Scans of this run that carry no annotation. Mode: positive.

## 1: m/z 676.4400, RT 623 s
133.087 53; 177.111 91; 191.104 79; 217.177 61
223.043 84; 275.154 86; 279.162 66; 302.290 86
363.131 163; 413.180 99; 426.149 56; 438.227 56
459.681 127; 527.193 168; 535.304 61; 549.252 107
551.171 76; 551.376 61; 578.478 1000; 579.481 244
648.853 102; 676.442 268

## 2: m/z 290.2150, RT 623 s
81.070 396; 84.083 1000; 91.056 849; 111.058 472
120.006 453; 129.020 434; 129.070 660; 133.098 491
135.118 434; 136.122 415; 163.117 849; 167.077 453
189.125 717; 203.190 981; 204.154 453; 234.126 415
247.147 585; 249.107 434; 260.148 453; 276.148 717
276.158 623; 277.099 849

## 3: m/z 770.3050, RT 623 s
107.051 58; 300.917 60; 360.201 47; 365.329 60
408.174 47; 481.142 49; 490.345 52; 547.420 45
573.524 43; 626.260 47; 637.343 43; 642.120 58
644.268 62; 653.297 77; 654.301 58; 663.251 90
708.422 65; 731.285 45; 736.416 43; 745.990 43
752.370 43; 770.313 1000

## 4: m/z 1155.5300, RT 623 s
213.157 226; 467.223 286; 519.370 369; 526.276 238
575.414 214; 658.077 250; 724.196 405; 784.373 274
824.125 262; 927.125 429; 943.899 310; 945.163 369
948.694 357; 996.378 286; 1007.535 250; 1027.315 333
1074.738 333; 1079.092 298; 1087.266 1000; 1097.890 238
1120.173 238; 1128.939 298

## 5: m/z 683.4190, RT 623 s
111.117 737; 140.069 877; 301.077 579; 360.344 334
361.186 474; 407.086 351; 429.070 351; 434.505 351
438.275 421; 443.136 597; 448.272 632; 452.854 368
456.374 632; 507.317 930; 509.144 386; 539.136 491
545.328 1000; 558.322 439; 566.848 491; 574.313 368
601.368 351; 623.401 421

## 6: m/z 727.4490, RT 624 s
135.085 1000; 171.037 359; 203.175 340; 277.929 340
291.202 340; 297.138 359; 359.779 453; 401.160 453
430.029 755; 430.189 340; 432.919 396; 435.247 359
480.246 510; 488.554 396; 560.486 698; 630.230 736
673.080 359; 680.331 340; 689.432 396; 713.247 642
713.615 547; 718.473 359

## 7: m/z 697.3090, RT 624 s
111.056 382; 119.090 353; 233.177 412; 267.111 441
300.304 618; 301.040 441; 307.180 353; 379.879 427
400.268 412; 401.421 441; 401.818 795; 446.213 368
454.190 1000; 479.115 382; 544.065 397; 562.689 353
579.248 353; 581.586 677; 603.772 721; 657.276 338
680.631 412; 685.087 368

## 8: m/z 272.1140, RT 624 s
95.084 108; 97.066 113; 129.067 108; 135.079 150
137.967 134; 142.078 108; 144.091 231; 145.104 237
148.088 108; 165.083 124; 172.093 150; 201.166 306
216.104 215; 216.173 134; 217.154 113; 217.163 118
231.144 323; 244.115 392; 257.120 1000; 257.137 328
258.120 113; 272.110 141

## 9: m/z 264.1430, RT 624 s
79.053 182; 107.082 160; 124.096 274; 148.091 395
163.096 160; 165.108 152; 185.129 190; 207.035 205
209.094 152; 221.050 297; 221.115 780; 221.123 1000
222.130 334; 223.134 228; 223.977 167; 224.056 167
234.128 152; 235.133 160; 235.154 167; 237.087 182
249.137 152; 250.076 228

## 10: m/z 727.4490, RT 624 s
135.085 860; 338.173 465; 373.161 488; 376.265 651
429.210 628; 449.481 697; 451.123 488; 496.346 1000
498.421 628; 499.320 558; 509.145 767; 521.260 581
552.396 558; 570.684 535; 578.147 465; 586.410 581
589.643 697; 595.275 512; 646.392 488; 667.394 651
684.785 558; 707.273 697

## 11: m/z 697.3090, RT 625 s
168.963 308; 240.037 430; 256.091 292; 318.056 354
367.269 369; 373.010 308; 394.269 430; 394.324 292
401.141 323; 404.206 1000; 416.074 446; 440.497 876
447.415 308; 458.858 308; 508.238 662; 527.273 308
613.243 477; 646.266 338; 658.246 308; 672.875 415
678.267 461; 679.566 308

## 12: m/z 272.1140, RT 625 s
84.041 184; 106.066 538; 119.091 212; 133.103 142
133.109 156; 137.963 142; 147.119 212; 148.084 156
151.122 149; 189.086 149; 211.157 212; 230.153 170
230.168 326; 231.117 326; 231.140 156; 242.032 170
244.109 504; 254.253 248; 255.174 290; 256.116 382
257.120 1000; 258.104 255

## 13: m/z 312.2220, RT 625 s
83.088 135; 137.056 126; 150.139 295; 170.095 126
197.049 322; 199.095 203; 203.110 130; 213.085 145
225.084 633; 226.079 217; 226.091 135; 239.084 285
239.092 341; 240.099 130; 253.104 188; 270.186 159
270.224 130; 294.219 348; 295.205 135; 296.160 1000
297.147 145; 312.226 275

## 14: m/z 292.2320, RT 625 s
95.084 776; 107.088 429; 115.062 980; 137.055 429
138.100 1000; 163.025 612; 167.014 429; 168.905 429
199.146 490; 208.134 510; 209.155 429; 210.141 490
219.172 510; 221.138 531; 235.100 490; 235.129 429
235.145 592; 249.144 842; 249.155 490; 250.199 531
274.046 490; 275.189 551

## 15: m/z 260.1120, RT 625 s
95.083 100; 107.082 95; 109.102 220; 119.091 110
123.104 95; 133.101 205; 136.939 270; 138.111 350
141.009 100; 153.066 90; 158.069 100; 163.062 90
186.141 160; 187.137 165; 205.178 90; 206.103 120
214.113 225; 229.114 260; 230.100 90; 231.105 100
245.124 1000; 246.125 95

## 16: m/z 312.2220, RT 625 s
91.058 291; 113.057 314; 143.094 280; 155.059 384
161.053 349; 165.050 419; 174.093 314; 181.107 280
185.908 361; 197.087 280; 212.076 291; 225.067 390
225.074 1000; 226.102 326; 239.091 897; 241.094 466
252.106 349; 270.144 454; 283.125 454; 294.214 303
296.165 466; 296.176 907

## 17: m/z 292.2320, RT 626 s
69.071 488; 79.043 854; 97.102 756; 105.071 707
109.102 537; 123.113 951; 127.056 732; 135.124 586
147.095 756; 163.072 561; 163.145 1000; 164.148 512
168.913 707; 188.122 512; 211.095 903; 220.137 512
221.117 512; 234.102 707; 235.133 537; 246.223 683
275.163 512; 277.158 903

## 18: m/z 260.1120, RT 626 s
72.042 289; 79.055 412; 106.048 629; 107.052 237
118.078 289; 125.029 247; 149.139 361; 177.033 237
182.120 526; 201.045 237; 209.080 412; 212.093 237
217.157 484; 218.102 258; 220.107 278; 230.147 505
231.102 216; 231.122 227; 232.097 247; 245.116 1000
245.130 608; 246.123 330

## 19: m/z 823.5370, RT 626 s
135.080 52; 184.077 38; 189.121 25; 426.223 38
439.295 37; 475.275 35; 496.325 65; 525.359 26
564.545 25; 612.787 29; 616.249 26; 621.202 30
647.187 29; 662.048 41; 662.325 37; 671.327 27
708.493 41; 737.314 26; 791.825 31; 803.384 26
805.473 36; 823.540 1000

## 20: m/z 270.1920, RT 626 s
97.059 458; 105.066 417; 109.098 438; 131.086 1000
136.054 938; 143.004 875; 144.082 438; 163.116 875
170.092 438; 171.103 875; 212.072 458; 221.027 771
226.158 479; 227.078 833; 228.001 438; 234.133 979
238.057 500; 240.082 771; 241.087 604; 241.178 458
252.185 500; 254.200 521

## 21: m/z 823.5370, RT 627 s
115.071 12; 247.154 20; 277.106 13; 409.344 15
452.310 17; 456.419 20; 457.307 17; 485.718 13
583.260 12; 610.473 13; 642.321 22; 659.822 20
705.350 16; 726.486 15; 762.782 16; 772.339 13
782.350 14; 784.243 12; 784.377 15; 805.735 14
807.495 14; 823.544 1000

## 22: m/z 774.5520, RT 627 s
101.062 1000; 117.089 88; 159.101 78; 175.137 39
176.135 47; 217.147 315; 233.048 60; 240.206 39
275.185 130; 333.230 76; 383.005 66; 400.701 60
423.376 126; 437.347 47; 567.142 165; 641.251 45
683.447 80; 699.431 41; 716.382 47; 735.345 91
742.362 47; 757.523 43

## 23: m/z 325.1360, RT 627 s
86.059 78; 129.073 133; 148.088 100; 151.008 78
157.109 126; 168.068 78; 170.191 91; 215.888 175
223.054 126; 239.094 158; 262.986 103; 265.111 213
269.041 84; 280.126 123; 281.052 178; 285.104 120
293.136 82; 297.850 107; 308.146 267; 308.164 1000
308.196 97; 309.161 210

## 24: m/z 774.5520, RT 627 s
59.045 75; 101.059 1000; 102.075 98; 117.092 77
118.098 71; 159.101 389; 159.136 104; 175.133 102
217.143 368; 233.176 212; 275.185 282; 275.197 66
425.225 105; 533.326 64; 620.827 59; 653.935 71
706.289 73; 729.254 59; 738.467 80; 745.316 73
757.495 64; 757.545 255

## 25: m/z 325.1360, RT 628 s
109.108 401; 121.107 194; 131.082 135; 154.085 147
169.971 135; 171.122 159; 190.091 135; 215.893 171
225.085 141; 225.855 135; 226.074 147; 229.166 159
238.150 189; 239.101 501; 252.109 289; 255.107 224
265.109 279; 281.203 147; 285.106 494; 293.130 141
308.159 887; 308.173 1000

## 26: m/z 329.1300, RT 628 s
69.008 273; 91.058 357; 111.009 199; 111.015 294
113.027 210; 129.019 840; 139.004 1000; 159.081 199
165.123 252; 190.167 389; 206.875 199; 209.139 315
211.178 221; 214.091 347; 227.067 210; 243.082 199
245.121 231; 250.134 242; 269.143 252; 269.222 231
284.981 242; 312.193 252

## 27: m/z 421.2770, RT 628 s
105.064 59; 139.109 81; 165.082 57; 173.137 57
207.224 62; 240.102 71; 250.173 57; 250.191 62
263.174 59; 270.187 62; 281.177 88; 281.193 275
325.057 62; 332.299 66; 354.315 59; 366.314 59
374.301 1000; 374.317 609; 375.038 57; 375.311 168
380.201 90; 404.033 59

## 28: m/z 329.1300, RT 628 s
68.994 281; 98.956 305; 121.097 341; 129.016 890
129.023 269; 138.993 281; 139.004 1000; 153.074 305
159.925 305; 176.099 415; 193.058 268; 195.109 293
198.047 293; 199.055 598; 202.155 366; 210.140 341
233.086 317; 246.145 268; 289.268 439; 312.171 451
312.199 293; 319.209 427

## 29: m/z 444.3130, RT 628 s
97.102 380; 104.054 1000; 109.102 493; 151.150 366
175.107 338; 185.139 465; 197.059 521; 211.121 338
237.166 563; 242.080 507; 246.180 352; 256.833 394
259.127 352; 279.120 775; 283.254 437; 362.327 761
385.340 366; 385.856 620; 387.235 507; 404.215 592
408.272 451; 409.343 366

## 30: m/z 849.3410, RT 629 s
65.952 5; 99.089 7; 175.133 5; 281.096 5
349.249 5; 367.137 12; 539.205 12; 574.294 6
711.274 6; 711.299 6; 712.298 12; 754.805 6
797.313 9; 798.338 6; 806.323 6; 843.795 6
849.342 1000

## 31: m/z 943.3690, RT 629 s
279.856 30; 399.318 16; 418.687 23; 423.357 20
441.382 16; 488.011 18; 511.095 16; 517.332 40
585.391 16; 595.200 16; 599.390 18; 599.417 20
720.236 21; 793.412 40; 797.475 17; 853.368 25
885.304 17; 915.796 20; 926.380 21; 937.420 21
938.759 19; 943.362 1000

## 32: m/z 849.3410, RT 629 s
175.131 8; 195.064 8; 453.170 7; 721.798 5
763.795 5; 806.321 7; 849.342 1000

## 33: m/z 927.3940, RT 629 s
419.709 17; 440.121 17; 494.356 19; 529.834 15
583.579 16; 585.842 15; 591.059 26; 621.953 16
682.327 15; 685.272 34; 750.386 18; 788.742 31
793.298 15; 799.398 24; 810.474 18; 813.252 25
846.025 19; 849.328 15; 886.284 15; 905.221 58
918.992 17; 927.398 1000

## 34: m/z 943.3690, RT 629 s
299.187 35; 405.370 42; 423.365 102; 441.366 113
441.376 42; 442.377 53; 465.933 45; 483.346 37
599.391 66; 600.391 38; 798.476 53; 828.130 83
840.888 74; 851.184 80; 852.955 37; 857.350 38
885.003 70; 894.806 37; 904.125 46; 926.619 67
937.712 37; 943.378 1000

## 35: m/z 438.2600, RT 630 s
85.101 333; 90.065 233; 93.062 217; 94.030 208
103.044 200; 107.079 458; 127.982 183; 133.086 1000
133.095 375; 139.071 183; 167.128 258; 168.090 183
171.011 183; 181.019 200; 181.059 342; 208.934 250
245.185 183; 311.235 233; 313.193 342; 356.183 242
397.167 209; 398.286 509

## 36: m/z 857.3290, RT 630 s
100.113 13; 115.085 14; 241.115 13; 383.189 14
425.270 13; 504.799 18; 556.176 17; 633.261 14
641.197 13; 660.218 17; 675.990 14; 683.687 14
717.472 19; 723.293 14; 761.415 15; 800.296 15
818.225 67; 839.450 14; 840.983 24; 841.530 16
850.191 17; 857.328 1000

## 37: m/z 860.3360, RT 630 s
205.151 92; 389.110 97; 447.866 33; 475.154 57
539.202 77; 670.807 51; 688.247 61; 689.294 103
731.280 79; 731.750 39; 731.789 143; 748.455 36
775.333 43; 780.995 34; 808.309 40; 808.849 57
813.370 37; 814.266 45; 814.576 49; 815.316 39
815.345 37; 860.332 1000

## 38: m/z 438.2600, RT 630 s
89.060 1000; 99.046 257; 107.092 531; 139.017 345
149.125 257; 153.132 257; 165.079 212; 210.105 186
211.146 230; 243.216 186; 244.088 204; 247.176 407
270.237 195; 295.113 230; 296.330 186; 315.228 195
329.126 186; 336.844 265; 379.886 248; 393.215 195
398.183 221; 398.217 186

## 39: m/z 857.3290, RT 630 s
245.096 33; 377.274 117; 388.216 32; 391.228 41
448.322 32; 469.126 27; 506.829 27; 531.911 47
557.194 98; 594.291 30; 670.495 30; 679.280 26
728.265 30; 745.062 61; 769.665 28; 794.757 41
812.205 32; 814.074 28; 818.801 35; 824.862 75
852.779 31; 857.332 1000

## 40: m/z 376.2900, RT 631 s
81.075 681; 121.072 723; 121.106 796; 139.081 553
150.109 808; 215.099 788; 235.173 681; 240.115 660
241.193 553; 250.038 553; 259.140 873; 261.139 532
263.089 532; 263.217 553; 283.088 702; 283.234 617
319.104 915; 335.155 723; 335.250 958; 336.338 936
359.223 1000; 376.287 862

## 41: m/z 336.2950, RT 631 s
67.053 395; 69.069 219; 77.043 205; 81.070 1000
83.084 331; 93.074 381; 95.083 564; 95.089 448
96.089 217; 97.105 279; 109.101 858; 111.080 215
119.092 276; 121.101 702; 123.118 444; 135.117 526
147.114 344; 149.132 217; 161.135 293; 175.150 282
301.286 336; 320.161 198

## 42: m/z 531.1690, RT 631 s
377.221 374; 411.309 1000; 491.178 355

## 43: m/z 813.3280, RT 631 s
135.083 20; 184.074 8; 316.120 8; 367.142 13
374.322 19; 433.778 8; 528.411 9; 604.368 11
622.335 8; 639.282 10; 655.677 8; 673.307 9
675.258 8; 675.797 11; 679.235 10; 711.266 8
718.294 10; 726.324 14; 761.805 12; 790.423 8
810.989 17; 813.333 1000

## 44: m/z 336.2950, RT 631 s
67.053 180; 67.057 168; 69.070 362; 81.070 587
91.055 194; 93.071 428; 95.087 1000; 97.101 466
105.074 226; 107.087 362; 109.102 620; 110.103 210
119.085 323; 121.101 347; 123.119 360; 125.099 208
133.095 224; 133.102 275; 135.119 327; 147.115 215
175.151 392; 319.307 467

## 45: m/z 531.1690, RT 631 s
411.304 1000; 411.319 901; 451.292 929

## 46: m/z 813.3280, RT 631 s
135.080 40; 157.084 12; 327.291 14; 348.135 11
364.271 11; 367.132 29; 367.148 28; 385.155 19
507.883 13; 578.531 14; 585.348 20; 601.230 14
614.877 15; 620.956 12; 641.252 19; 675.263 13
684.268 12; 685.765 11; 755.230 13; 761.836 14
767.296 13; 813.328 1000

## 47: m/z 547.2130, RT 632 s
116.105 164; 124.997 475; 217.095 164; 226.133 230
258.207 180; 259.128 164; 313.275 353; 321.251 270
327.117 246; 335.039 213; 337.044 197; 337.201 205
366.816 164; 414.158 156; 427.279 172; 433.245 197
436.048 246; 468.256 205; 486.326 221; 501.303 164
507.306 1000; 519.845 180

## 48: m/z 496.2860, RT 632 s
97.107 325; 99.082 252; 100.121 236; 177.093 203
179.141 163; 191.181 171; 222.060 252; 229.035 252
261.135 642; 269.161 179; 287.144 171; 297.332 203
319.211 252; 370.062 195; 370.146 211; 371.232 195
381.259 179; 390.466 1000; 434.155 171; 438.279 219
455.313 293; 479.364 488

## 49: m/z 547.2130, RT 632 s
193.021 259; 207.037 207; 221.190 284; 239.223 1000
291.280 241; 349.937 216; 351.031 207; 352.743 354
361.218 267; 367.206 207; 371.033 250; 402.181 241
411.299 302; 418.320 354; 419.266 328; 420.256 216
423.304 552; 487.285 957; 507.244 224; 507.371 457
507.468 207; 519.771 431

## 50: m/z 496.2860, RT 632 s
89.059 588; 140.031 471; 159.121 647; 177.113 667
184.070 471; 191.175 1000; 261.190 471; 274.198 451
309.253 647; 348.288 471; 363.259 765; 375.014 471
378.296 608; 437.253 588; 437.271 569; 438.202 667
443.364 647; 453.302 686; 456.257 549; 456.297 824
460.791 510; 467.765 451

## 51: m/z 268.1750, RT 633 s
118.067 34; 118.073 33; 130.066 147; 131.076 53
145.096 39; 156.075 37; 168.078 154; 169.096 56
170.099 61; 180.084 78; 181.086 48; 182.097 1000
183.102 240; 184.110 72; 194.098 43; 196.112 370
197.119 204; 198.120 40; 210.127 122; 211.134 42
214.160 42; 266.187 55

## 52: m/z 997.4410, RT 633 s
107.049 25; 135.081 1000; 136.085 72; 903.404 40
997.434 134

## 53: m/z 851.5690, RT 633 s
131.093 23; 172.080 36; 266.877 31; 392.271 16
503.273 18; 531.282 17; 577.180 29; 588.353 17
589.245 19; 600.385 15; 669.241 17; 681.395 15
736.951 16; 780.148 18; 784.312 17; 790.507 18
794.274 18; 807.967 16; 814.225 16; 816.212 16
839.547 16; 851.579 1000

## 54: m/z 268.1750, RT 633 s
118.064 48; 130.064 169; 131.074 55; 156.089 34
165.070 40; 168.081 101; 170.092 49; 170.100 57
181.085 47; 181.098 38; 182.097 1000; 183.102 157
183.111 78; 184.109 48; 184.117 39; 194.098 39
195.105 46; 196.116 313; 197.128 64; 210.129 92
214.158 37; 266.191 46

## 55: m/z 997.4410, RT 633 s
107.049 42; 135.081 1000; 136.082 33; 903.397 21
904.400 47; 997.434 189

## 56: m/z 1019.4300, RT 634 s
519.185 30; 554.161 26; 576.047 32; 663.777 43
778.286 26; 791.298 56; 792.268 26; 792.305 450
793.309 298; 803.076 32; 885.339 206; 886.336 243
890.124 36; 897.591 77; 897.981 28; 956.311 31
956.449 30; 962.394 88; 974.219 30; 979.918 27
1007.905 51; 1019.422 1000

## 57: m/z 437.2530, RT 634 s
111.012 720; 111.089 840; 127.113 860; 133.086 500
140.061 580; 149.127 440; 173.136 1000; 189.180 540
217.150 620; 243.023 520; 261.132 460; 267.212 480
280.251 500; 298.186 620; 300.156 480; 309.240 600
350.154 640; 350.211 440; 355.180 460; 356.308 460
357.098 560; 397.234 480

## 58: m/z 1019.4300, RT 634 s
157.072 129; 291.212 107; 346.129 138; 414.126 103
478.341 603; 566.207 228; 567.223 103; 669.596 103
687.438 121; 714.836 228; 774.596 112; 792.278 241
792.306 872; 792.335 203; 793.297 618; 793.327 348
878.104 192; 882.287 103; 885.350 585; 886.355 1000
923.158 129; 940.500 156

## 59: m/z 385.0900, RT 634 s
107.087 321; 136.120 357; 137.043 321; 161.000 554
161.028 375; 170.101 607; 179.077 357; 199.152 536
221.119 411; 239.167 357; 241.285 429; 271.005 393
273.083 929; 291.917 357; 295.198 482; 345.138 1000
345.233 411; 367.177 411; 367.322 411; 368.272 678
368.322 357; 368.359 429

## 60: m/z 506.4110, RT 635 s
124.094 329; 128.992 1000; 133.103 271; 162.915 506
167.039 329; 178.088 271; 265.166 471; 281.946 518
284.348 294; 290.256 435; 317.153 518; 324.196 282
339.159 388; 363.257 765; 364.087 294; 383.113 518
384.165 271; 390.181 318; 408.044 282; 419.245 294
424.135 459; 459.256 341

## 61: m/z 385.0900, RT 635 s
104.994 446; 137.030 338; 173.129 277; 185.136 569
187.114 400; 202.158 292; 228.140 753; 253.209 369
262.980 631; 268.032 277; 279.334 277; 286.192 308
287.217 323; 304.261 369; 329.085 461; 341.240 277
345.171 1000; 345.190 277; 345.213 400; 345.238 753
368.153 292

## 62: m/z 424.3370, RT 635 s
90.062 400; 115.074 727; 133.084 691; 133.101 600
135.081 382; 147.119 382; 149.059 418; 163.088 527
172.070 382; 185.133 600; 207.067 509; 268.145 400
280.118 418; 290.165 654; 297.000 945; 342.184 545
343.088 436; 362.314 491; 363.087 418; 383.183 822
383.195 454; 421.274 1000

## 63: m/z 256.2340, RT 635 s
79.052 179; 85.103 322; 96.079 223; 102.089 179
102.095 188; 109.101 205; 116.106 589; 128.111 214
130.125 402; 135.075 179; 138.136 268; 145.138 205
154.161 214; 154.991 295; 171.104 464; 173.134 205
183.125 375; 200.204 188; 209.121 196; 211.099 393
227.139 188; 228.249 1000

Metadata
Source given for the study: cover crops
Preparation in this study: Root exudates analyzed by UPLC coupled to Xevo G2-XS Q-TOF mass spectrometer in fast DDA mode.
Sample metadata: material: root exudate
Data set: CoverCrop RootExudates LCMS/MS DDA
